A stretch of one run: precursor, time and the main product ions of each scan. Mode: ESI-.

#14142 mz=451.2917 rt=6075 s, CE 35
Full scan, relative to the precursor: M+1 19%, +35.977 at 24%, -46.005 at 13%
405.4627  999 | 415.1705  116 | 433.2576  184 | 434.2077  42

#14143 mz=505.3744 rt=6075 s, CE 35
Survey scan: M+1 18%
337.2202  49 | 357.2977  34 | 367.3248  128 | 376.7918  124 | 415.4483  345 | 417.3982  36 | 421.3971  32 | 436.2487  36 | 443.4415  95 | 449.4088  34 | 459.4178  999 | 460.4239  47 | 461.4919  290 | 463.5641  36 | 471.3109  33 | 477.3643  68 | 478.1582  45 | 487.4323  148 | 488.2421  69 | 489.4310  90

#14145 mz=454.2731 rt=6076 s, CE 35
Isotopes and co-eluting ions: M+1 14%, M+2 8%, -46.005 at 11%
407.4262  132 | 408.3453  999 | 436.1459  48

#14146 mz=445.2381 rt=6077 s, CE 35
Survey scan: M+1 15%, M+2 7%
257.1777  38 | 337.2196  54 | 339.2562  44 | 346.3036  32 | 357.3518  39 | 370.3549  32 | 373.4328  106 | 374.2451  33 | 380.9850  999 | 385.1300  42 | 388.4308  43 | 389.4082  53 | 398.4741  43 | 401.3738  248 | 407.4060  129 | 409.3617  83 | 411.2827  31 | 412.9267  38 | 417.3163  59 | 427.4287  137 | 437.3687  57 | 441.3821  44

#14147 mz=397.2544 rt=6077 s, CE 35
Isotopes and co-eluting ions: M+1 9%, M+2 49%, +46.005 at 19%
131.1266  36 | 297.1840  150 | 297.9646  45 | 313.3065  75 | 317.2227  78 | 323.0997  74 | 325.3590  999 | 327.3383  145 | 333.3191  44 | 335.4113  398 | 337.3109  65 | 343.3420  800 | 353.0744  656 | 353.7613  89 | 355.1786  125 | 357.1140  107 | 359.2644  95 | 361.2069  124 | 362.2491  60 | 369.2788  67 | 377.4036  227 | 378.4193  63

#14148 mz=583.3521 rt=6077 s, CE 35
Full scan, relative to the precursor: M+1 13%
325.1953  127 | 339.1901  225 | 344.1909  166 | 354.1497  137 | 369.3786  254 | 395.2998  150 | 414.9315  139 | 457.3061  162 | 465.3091  266 | 490.4812  171 | 507.2647  341 | 519.3620  180 | 523.4739  117 | 527.1913  412 | 534.9458  138 | 537.3701  165 | 539.2551  265 | 547.4477  120 | 553.2640  226 | 555.5394  158 | 564.7971  999 | 565.5605  485

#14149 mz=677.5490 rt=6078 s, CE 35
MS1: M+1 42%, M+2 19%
329.2562  113 | 413.4149  177 | 475.2965  94 | 539.1838  209 | 546.2228  104 | 550.6324  99 | 580.4079  111 | 583.2972  186 | 593.1176  206 | 599.6546  126 | 605.3635  329 | 615.4670  822 | 617.0466  113 | 620.7469  96 | 623.5027  267 | 631.3074  343 | 632.9457  401 | 633.6949  999 | 641.2915  522 | 641.9940  114 | 645.3920  303 | 659.5239  602

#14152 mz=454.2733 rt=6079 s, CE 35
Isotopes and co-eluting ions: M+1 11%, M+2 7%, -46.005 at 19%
408.3901  999 | 436.1663  61

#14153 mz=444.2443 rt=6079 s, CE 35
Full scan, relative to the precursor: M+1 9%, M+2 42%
155.1134  63 | 292.9835  117 | 298.2435  75 | 344.2170  275 | 353.9693  73 | 356.4263  87 | 371.8694  105 | 387.4175  635 | 389.3380  255 | 398.2960  167 | 399.4000  780 | 400.4324  291 | 401.2516  122 | 407.4760  600 | 408.3958  999 | 415.2017  151 | 425.4527  386 | 426.3586  370 | 429.4612  118 | 435.3239  124 | 437.0163  103 | 439.8971  92

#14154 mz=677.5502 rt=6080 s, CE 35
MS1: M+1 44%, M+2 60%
331.3108  192 | 366.3457  99 | 381.2997  147 | 423.0893  97 | 467.3075  82 | 490.3152  89 | 524.4443  125 | 547.4974  134 | 557.5311  147 | 592.5557  77 | 597.5364  113 | 613.1437  84 | 615.5807  212 | 617.3170  177 | 623.6284  139 | 624.7411  120 | 630.7331  113 | 631.4338  297 | 633.3834  999 | 641.3629  78 | 659.1570  352 | 660.0632  118

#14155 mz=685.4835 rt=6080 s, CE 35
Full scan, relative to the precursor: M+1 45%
389.2838  161 | 423.4322  896 | 427.4144  200 | 441.1154  147 | 461.4634  218 | 470.3063  169 | 473.4083  285 | 479.5545  135 | 532.3632  229 | 535.0370  168 | 536.9916  149 | 563.5626  268 | 579.5771  280 | 587.1771  149 | 625.3751  395 | 639.5067  364 | 641.3760  432 | 648.2324  155 | 649.1811  273 | 666.3219  198 | 667.3062  999 | 668.3559  589

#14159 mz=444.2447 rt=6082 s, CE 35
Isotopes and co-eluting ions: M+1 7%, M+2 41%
170.9051  51 | 227.0994  54 | 269.3370  135 | 272.8976  77 | 285.2410  74 | 288.0411  72 | 317.1754  172 | 354.7701  79 | 356.3327  67 | 362.0639  66 | 382.2637  54 | 387.3774  999 | 388.8926  146 | 398.1102  125 | 399.2758  841 | 400.1116  544 | 415.6651  93 | 425.3023  469 | 426.0812  261 | 427.2584  59 | 435.1221  88 | 439.0337  142

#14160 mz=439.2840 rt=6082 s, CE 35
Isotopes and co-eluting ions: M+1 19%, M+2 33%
149.0931  100 | 174.2141  94 | 206.2471  85 | 271.2201  240 | 272.0826  91 | 324.8352  306 | 339.3650  117 | 361.4034  117 | 367.0988  142 | 371.3575  305 | 377.1854  183 | 378.6768  157 | 387.2258  101 | 392.9527  298 | 395.4063  685 | 403.2350  241 | 411.3877  117 | 418.9956  170 | 420.4324  497 | 421.3871  999 | 423.3088  98 | 424.3188  132

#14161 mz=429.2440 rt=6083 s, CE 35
143.9039  141 | 158.8542  72 | 159.9472  59 | 160.9274  69 | 206.0536  46 | 263.0905  67 | 274.7315  57 | 287.2629  36 | 339.3152  362 | 341.4172  240 | 343.0381  51 | 355.2961  155 | 357.2913  287 | 371.0374  38 | 379.1325  41 | 385.3849  180 | 393.2854  186 | 401.4846  79 | 409.2054  115 | 411.4400  999 | 413.3080  62 | 414.4253  44

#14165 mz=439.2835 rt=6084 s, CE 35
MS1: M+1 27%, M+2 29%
142.0737  68 | 210.2256  85 | 219.2071  169 | 233.2089  78 | 267.1307  102 | 269.2901  83 | 271.2635  113 | 273.1212  73 | 274.2834  78 | 285.1995  80 | 287.3019  89 | 309.2720  128 | 325.7379  63 | 331.1942  91 | 349.2249  93 | 355.1945  69 | 367.3617  244 | 395.2856  150 | 403.4461  69 | 409.5014  127 | 411.2690  132 | 421.4002  999

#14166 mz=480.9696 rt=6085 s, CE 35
169.0063  398 | 169.9398  57 | 219.0701  155 | 255.2786  43 | 281.0887  999 | 283.1049  51 | 310.1636  57 | 312.7049  72 | 318.0992  55 | 331.0337  514 | 357.3282  64 | 403.8836  40 | 419.4110  157 | 434.4755  827 | 437.5175  176 | 439.5007  62 | 442.5384  56 | 444.7300  66 | 449.3959  500 | 461.2953  80 | 462.3485  115 | 463.3781  567

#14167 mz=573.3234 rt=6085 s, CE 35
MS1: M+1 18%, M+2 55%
429.4367  44 | 430.4390  42 | 453.3148  31 | 465.4176  33 | 503.3799  37 | 519.4174  999 | 520.3159  46 | 521.5565  502 | 531.0688  113 | 539.4019  47 | 557.4183  206

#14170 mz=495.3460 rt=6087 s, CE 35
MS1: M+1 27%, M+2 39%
340.3510  84 | 397.7094  40 | 415.4682  35 | 431.1283  999 | 433.4259  41 | 439.2108  37 | 451.3425  84 | 461.1179  48 | 465.6741  31 | 475.5647  35 | 476.5085  86 | 477.4377  346 | 478.4454  151 | 479.2174  80 | 480.4650  163 | 493.4885  70

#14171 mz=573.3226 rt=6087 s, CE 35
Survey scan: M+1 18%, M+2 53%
519.5436  999 | 555.4370  60

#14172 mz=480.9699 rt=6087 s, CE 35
169.0439  365 | 219.0606  254 | 281.1124  999 | 294.3195  70 | 325.7722  86 | 331.0866  747 | 381.3060  62 | 382.1803  78 | 397.2328  108 | 409.4108  58 | 419.4043  85 | 427.3815  67 | 433.2384  73 | 434.4670  393 | 435.5273  238 | 436.7573  114 | 437.4817  210 | 438.3388  70 | 448.4247  102 | 449.4110  615 | 462.3069  188 | 463.4680  299

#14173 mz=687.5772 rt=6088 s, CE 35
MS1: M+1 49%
520.4202  32 | 581.0620  229 | 640.2946  35 | 642.5978  999 | 669.5538  40 | 670.4238  74

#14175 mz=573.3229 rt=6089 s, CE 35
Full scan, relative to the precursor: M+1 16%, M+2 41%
519.5834  999

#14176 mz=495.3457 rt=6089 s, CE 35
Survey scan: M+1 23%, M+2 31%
339.2607  44 | 407.4716  35 | 431.0509  999 | 433.6603  78 | 437.5146  32 | 451.4175  89 | 459.2387  35 | 461.3385  47 | 467.5319  37 | 475.9396  33 | 477.4067  386 | 478.3315  49 | 479.4343  106 | 480.3395  82 | 495.3522  65

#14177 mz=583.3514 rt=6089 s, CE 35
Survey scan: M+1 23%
182.1217  182 | 328.9318  326 | 331.1661  640 | 358.2648  199 | 410.3051  271 | 412.9243  257 | 436.9805  388 | 445.3450  179 | 507.4697  283 | 521.3684  336 | 523.7044  430 | 527.1932  178 | 529.4614  316 | 535.2986  222 | 538.4091  242 | 539.3206  999 | 540.2388  533 | 545.4114  453 | 546.8283  527 | 565.4445  620 | 568.7010  329 | 578.5278  321

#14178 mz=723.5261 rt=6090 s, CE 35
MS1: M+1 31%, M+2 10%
298.3583  254 | 387.3080  443 | 392.2115  220 | 454.3619  348 | 488.1710  228 | 527.7877  501 | 529.9606  260 | 541.1645  511 | 598.6862  228 | 610.3488  269 | 628.6467  259 | 634.7670  216 | 638.3894  290 | 641.2846  287 | 652.5856  223 | 662.5103  610 | 668.3534  269 | 678.3785  260 | 680.8439  521 | 688.5061  260 | 704.6575  332 | 706.3461  999

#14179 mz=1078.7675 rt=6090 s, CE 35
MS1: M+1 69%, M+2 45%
748.5676  228 | 749.6999  360 | 750.6051  999 | 806.3378  30

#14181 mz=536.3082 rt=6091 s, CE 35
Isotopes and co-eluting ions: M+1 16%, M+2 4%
230.1958  67 | 246.0198  62 | 348.2247  89 | 367.1889  95 | 399.1043  99 | 418.0748  131 | 461.4415  85 | 468.3347  64 | 473.4135  79 | 490.1854  111 | 491.7165  71 | 498.0171  64 | 499.7212  231 | 500.5532  222 | 505.5181  75 | 506.6586  115 | 508.5983  73 | 516.4036  76 | 517.9203  500 | 518.9516  999 | 519.5645  95 | 521.2607  109

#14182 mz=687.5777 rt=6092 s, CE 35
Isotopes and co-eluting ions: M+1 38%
279.2893  40 | 281.2404  45 | 641.2350  79 | 641.8362  999 | 668.7033  39 | 669.5173  31

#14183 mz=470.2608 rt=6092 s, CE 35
341.0882  39 | 426.2342  999 | 451.4001  341 | 452.3552  148 | 453.1346  51 | 454.5553  32

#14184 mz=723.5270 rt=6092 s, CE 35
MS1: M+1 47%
253.2101  298 | 254.3013  973 | 297.0183  407 | 302.1234  284 | 387.3735  551 | 394.0800  232 | 452.0603  279 | 472.4736  231 | 500.5312  212 | 533.8540  213 | 546.2858  265 | 565.1545  369 | 569.8857  327 | 636.2174  454 | 652.6124  653 | 664.1715  317 | 680.7466  346 | 685.1932  415 | 688.8366  486 | 704.8282  281 | 705.8163  999 | 707.4058  400

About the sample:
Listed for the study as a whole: Petroselinum crispum, blank sample
Instrument: LTQ-FT (Thermo Fisher Scientific)
Sample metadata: organism: Petroselinum crispum; tissue: root; treatment: cultivation shelf grown
Title: LC-MS analysis of parsley
Repository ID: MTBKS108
